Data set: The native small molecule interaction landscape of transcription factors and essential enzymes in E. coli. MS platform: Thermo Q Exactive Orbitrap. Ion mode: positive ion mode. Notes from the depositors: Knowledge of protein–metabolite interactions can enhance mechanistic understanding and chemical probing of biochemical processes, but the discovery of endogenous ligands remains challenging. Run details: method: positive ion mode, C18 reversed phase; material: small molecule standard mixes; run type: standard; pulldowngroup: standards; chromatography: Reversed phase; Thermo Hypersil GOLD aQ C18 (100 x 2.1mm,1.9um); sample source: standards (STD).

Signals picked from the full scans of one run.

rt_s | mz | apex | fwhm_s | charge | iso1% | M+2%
239 | 215.165 | 2.0e4 | 20 | - | - | -
239 | 177.164 | 1.6e4 | 7 | - | - | -
239 | 343.193 | 1.5e4 | 7 | - | - | -
239 | 189.127 | 1.3e4 | 9 | - | - | -
240 | 327.217 | 1.8e4 | 10 | - | - | -
240 | 399.238 | 1.8e4 | 4 | - | - | -
240 | 229.180 | 1.4e4 | 4 | - | - | -
241 | 349.199 | 1.5e5 | 7 | 1 | 19 | -
241 | 344.244 | 6.9e4 | 6 | - | - | -
241 | 451.231 | 4.7e4 | 4 | - | - | -
241 | 292.199 | 2.9e4 | 4 | - | - | -
241 | 247.132 | 2.4e4 | 8 | - | - | -
241 | 217.159 | 1.9e4 | 8 | - | - | -
241 | 236.016 | 1.6e4 | 4 | - | - | -
241 | 301.142 | 1.3e4 | 11 | - | - | -
242 | 202.217 | 4.6e4 | 6 | - | - | -
242 | 267.068 | 4.2e4 | 6 | - | - | -
242 | 203.107 | 3.6e4 | 8 | - | - | -
242 | 310.210 | 2.3e4 | 7 | - | - | -
243 | 179.107 | 2.4e5 | 8 | - | - | -
243 | 245.175 | 1.7e5 | 5 | - | - | -
243 | 253.142 | 1.5e5 | 4 | - | - | -
243 | 167.143 | 1.0e5 | 7 | - | - | -
243 | 262.238 | 1.0e5 | 9 | - | - | -
243 | 259.191 | 9.8e4 | 5 | - | - | -
243 | 303.089 | 9.4e4 | 4 | - | - | -
243 | 231.159 | 8.7e4 | 3 | - | - | -
243 | 285.079 | 4.6e4 | 3 | - | - | -
243 | 211.170 | 3.4e4 | 22 | - | - | -
244 | 225.043 | 1.6e5 | 11 | - | - | -
244 | 309.169 | 1.5e5 | 6 | - | - | -
244 | 239.164 | 1.4e5 | 5 | - | - | -
244 | 456.200 | 1.0e5 | 8 | - | - | -
244 | 290.925 | 9.2e4 | 11 | - | - | -
244 | 179.071 | 7.8e4 | 4 | - | - | -
244 | 227.164 | 6.9e4 | 4 | - | - | -
244 | 269.175 | 6.7e4 | 21 | - | - | -
244 | 211.133 | 6.4e4 | 66 | - | - | -
244 | 205.122 | 5.2e4 | 34 | - | - | -
244 | 225.185 | 4.2e4 | 5 | - | - | -
245 | 448.164 | 2.4e5 | 4 | - | - | -
245 | 626.054 | 2.4e5 | 5 | - | - | -
245 | 360.089 | 2.3e5 | 4 | - | - | -
245 | 209.107 | 2.3e5 | 6 | - | - | -
245 | 173.961 | 2.3e5 | 9 | - | - | -
245 | 465.193 | 2.2e5 | 4 | - | - | -
245 | 193.088 | 2.1e5 | 5 | - | - | -
245 | 517.176 | 2.0e5 | 6 | - | - | -
245 | 152.062 | 2.0e5 | 4 | - | - | -
245 | 364.106 | 1.9e5 | 4 | - | - | -
245 | 524.135 | 1.7e5 | 4 | - | - | -
245 | 548.111 | 1.6e5 | 7 | - | - | -
245 | 446.164 | 1.5e5 | 180 | - | - | -
245 | 434.218 | 1.4e5 | 7 | - | - | -
245 | 224.106 | 1.4e5 | 4 | - | - | -
245 | 335.083 | 1.2e5 | 4 | - | - | -
245 | 167.893 | 1.1e5 | 4 | - | - | -
245 | 253.588 | 1.1e5 | 4 | - | - | -
245 | 558.140 | 1.0e5 | 4 | - | - | -
245 | 255.604 | 8.7e4 | 4 | - | - | -
245 | 251.000 | 8.7e4 | 7 | - | - | -
245 | 378.212 | 8.1e4 | 10 | - | - | -
245 | 195.091 | 7.0e4 | 5 | - | - | -
245 | 241.216 | 6.8e4 | 4 | - | - | -
245 | 183.138 | 6.3e4 | 20 | - | - | -
245 | 165.127 | 4.2e4 | 21 | - | - | -
246 | 504.270 | 2.4e5 | 4 | - | - | -
246 | 350.161 | 2.3e5 | 7 | - | - | -
246 | 246.580 | 2.1e5 | 5 | - | - | -
246 | 492.218 | 2.0e5 | 4 | - | - | -
246 | 210.091 | 1.8e5 | 5 | - | - | -
246 | 329.004 | 1.7e5 | 5 | - | - | -
246 | 327.007 | 1.7e5 | 5 | - | - | -
246 | 450.250 | 1.7e5 | 4 | - | - | -
246 | 365.094 | 1.7e5 | 4 | - | - | -
246 | 535.187 | 1.7e5 | 4 | - | - | -
246 | 439.231 | 1.5e5 | 7 | - | - | -
246 | 242.082 | 1.5e5 | 5 | - | - | -
246 | 208.075 | 1.4e5 | 5 | - | - | -
246 | 236.094 | 1.3e5 | 4 | - | - | -
246 | 390.217 | 1.3e5 | 4 | - | - | -
246 | 457.243 | 1.2e5 | 6 | - | - | -
246 | 293.164 | 1.2e5 | 4 | - | - | -
246 | 495.308 | 1.2e5 | 5 | - | - | -
246 | 480.198 | 1.1e5 | 5 | - | - | -
246 | 167.073 | 1.1e5 | 5 | - | - | -
246 | 263.154 | 1.0e5 | 4 | - | - | -
246 | 283.190 | 9.6e4 | 11 | - | - | -
246 | 188.639 | 8.1e4 | 4 | - | - | -
246 | 239.118 | 6.2e4 | 6 | - | - | -
246 | 327.201 | 5.7e4 | 12 | - | - | -
246 | 239.058 | 5.0e4 | 12 | - | - | -
246 | 241.038 | 4.9e4 | 14 | - | - | -
246 | 276.910 | 4.4e4 | 12 | - | - | -
246 | 164.966 | 3.8e4 | 7 | - | - | -
246 | 271.169 | 3.5e4 | 8 | - | - | -
247 | 241.140 | 2.3e5 | 6 | - | - | -
247 | 237.079 | 1.5e5 | 14 | - | - | -
247 | 497.197 | 1.3e5 | 4 | - | - | -
247 | 275.164 | 9.1e4 | 22 | - | - | -
247 | 467.210 | 8.5e4 | 5 | - | - | -
247 | 351.215 | 5.8e4 | 48 | - | - | -
247 | 323.915 | 5.2e4 | 14 | - | - | -
247 | 305.174 | 5.1e4 | 15 | - | - | -
247 | 224.063 | 4.2e4 | 13 | - | - | -
248 | 650.170 | 2.1e5 | 5 | - | - | -
248 | 506.279 | 1.9e5 | 3 | - | - | -
248 | 452.226 | 1.7e5 | 4 | - | - | -
248 | 466.223 | 1.6e5 | 3 | - | - | -
248 | 249.185 | 1.4e5 | 9 | - | - | -
248 | 522.206 | 1.3e5 | 5 | - | - | -
248 | 201.163 | 1.2e5 | 5 | - | - | -
248 | 307.189 | 1.1e5 | 14 | - | - | -
248 | 488.295 | 9.9e4 | 4 | - | - | -
248 | 181.159 | 9.0e4 | 16 | - | - | -
248 | 177.127 | 8.0e4 | 12 | - | - | -
248 | 221.154 | 7.9e4 | 19 | - | - | -
248 | 521.255 | 7.6e4 | 4 | - | - | -
248 | 304.190 | 7.3e4 | 4 | - | - | -
248 | 341.068 | 6.5e4 | 4 | - | - | -
248 | 583.256 | 6.5e4 | 6 | - | - | -
248 | 327.216 | 6.4e4 | 10 | - | - | -
248 | 332.221 | 6.3e4 | 5 | - | - | -
248 | 246.862 | 6.0e4 | 10 | - | - | -
248 | 159.117 | 5.9e4 | 13 | - | - | -
248 | 161.132 | 5.8e4 | 10 | - | - | -
248 | 313.200 | 5.3e4 | 10 | - | - | -
248 | 158.081 | 5.0e4 | 4 | - | - | -
248 | 470.288 | 4.2e4 | 6 | - | - | -
249 | 411.110 | 2.1e5 | 4 | - | - | -
249 | 339.178 | 1.8e5 | 6 | - | - | -
249 | 291.195 | 1.8e5 | 20 | - | - | -
249 | 356.243 | 1.8e5 | 6 | - | - | -
249 | 540.216 | 1.7e5 | 4 | - | - | -
249 | 365.104 | 1.6e5 | 5 | - | - | -
249 | 219.101 | 1.5e5 | 5 | - | - | -
249 | 183.080 | 1.5e5 | 5 | - | - | -
249 | 810.375 | 1.1e5 | 4 | - | - | -
249 | 171.138 | 1.1e5 | 9 | - | - | -
249 | 640.141 | 9.5e4 | 4 | - | - | -
249 | 371.114 | 9.0e4 | 5 | - | - | -
249 | 181.049 | 8.8e4 | 6 | - | - | -
249 | 162.017 | 7.3e4 | 4 | - | - | -
249 | 424.118 | 7.1e4 | 4 | - | - | -
249 | 401.081 | 6.7e4 | 4 | - | - | -
249 | 443.117 | 6.3e4 | 5 | - | - | -
249 | 273.185 | 5.6e4 | 20 | - | - | -
249 | 273.109 | 5.5e4 | 5 | - | - | -
249 | 153.054 | 4.9e4 | 10 | - | - | -
249 | 323.221 | 3.9e4 | 34 | - | - | -
249 | 215.089 | 3.6e4 | 101 | - | - | -
250 | 367.120 | 1.1e5 | 9 | - | - | -
250 | 163.112 | 9.3e4 | 8 | - | - | -
250 | 299.184 | 9.0e4 | 9 | - | - | -
250 | 177.091 | 6.8e4 | 5 | - | - | -
250 | 342.227 | 6.1e4 | 7 | - | - | -
250 | 342.189 | 3.5e4 | 5 | - | - | -
250 | 175.075 | 3.0e4 | 4 | - | - | -
251 | 238.143 | 1.9e5 | 6 | - | - | -
251 | 319.135 | 1.7e5 | 4 | - | - | -
251 | 333.115 | 1.6e5 | 4 | - | - | -
251 | 305.120 | 1.3e5 | 3 | - | - | -
251 | 175.112 | 7.5e4 | 11 | - | - | -
251 | 367.076 | 6.8e4 | 4 | - | - | -
251 | 351.148 | 6.7e4 | 4 | - | - | -
251 | 377.105 | 6.0e4 | 4 | - | - | -
251 | 349.109 | 5.8e4 | 4 | - | - | -
251 | 323.185 | 5.4e4 | 52 | - | - | -
251 | 259.169 | 3.6e4 | 6 | - | - | -
252 | 485.238 | 2.3e5 | 4 | - | - | -
252 | 448.306 | 1.9e5 | 5 | 1 | 30 | -
252 | 430.296 | 1.7e5 | 5 | - | - | -
252 | 217.122 | 1.5e5 | 6 | - | - | -
252 | 467.227 | 1.3e5 | 5 | - | - | -
252 | 249.078 | 8.3e4 | 5 | - | - | -
252 | 263.126 | 5.3e4 | 7 | - | - | -
252 | 507.221 | 4.7e4 | 4 | - | - | -
252 | 308.900 | 3.8e4 | 116 | - | - | -
252 | 248.901 | 3.1e4 | 69 | - | - | -
252 | 261.185 | 3.0e4 | 13 | - | - | -
252 | 297.206 | 2.8e4 | 26 | - | - | -
252 | 213.149 | 2.5e4 | 13 | - | - | -
252 | 233.118 | 2.3e4 | 14 | - | - | -
253 | 285.206 | 4.4e4 | 17 | - | - | -
253 | 281.912 | 3.7e4 | 29 | - | - | -
253 | 263.200 | 3.5e4 | 100 | - | - | -
253 | 309.908 | 3.3e4 | 82 | - | - | -
253 | 263.095 | 2.9e4 | 7 | - | - | -
253 | 192.175 | 2.8e4 | 9 | - | - | -
254 | 282.884 | 9.2e4 | 35 | - | - | -
254 | 249.149 | 4.5e4 | 14 | - | - | -
254 | 260.918 | 2.0e4 | 10 | - | - | -
254 | 425.254 | 1.8e4 | 8 | - | - | -
255 | 358.223 | 2.2e5 | 6 | 1 | 17 | -
255 | 400.285 | 2.0e5 | 7 | 1 | 28 | -
255 | 259.191 | 1.4e5 | 6 | - | - | -
255 | 267.158 | 1.1e5 | 7 | - | - | -
255 | 273.206 | 7.4e4 | 4 | - | - | -
255 | 178.964 | 5.9e4 | 113 | - | - | -
255 | 341.196 | 5.7e4 | 7 | - | - | -
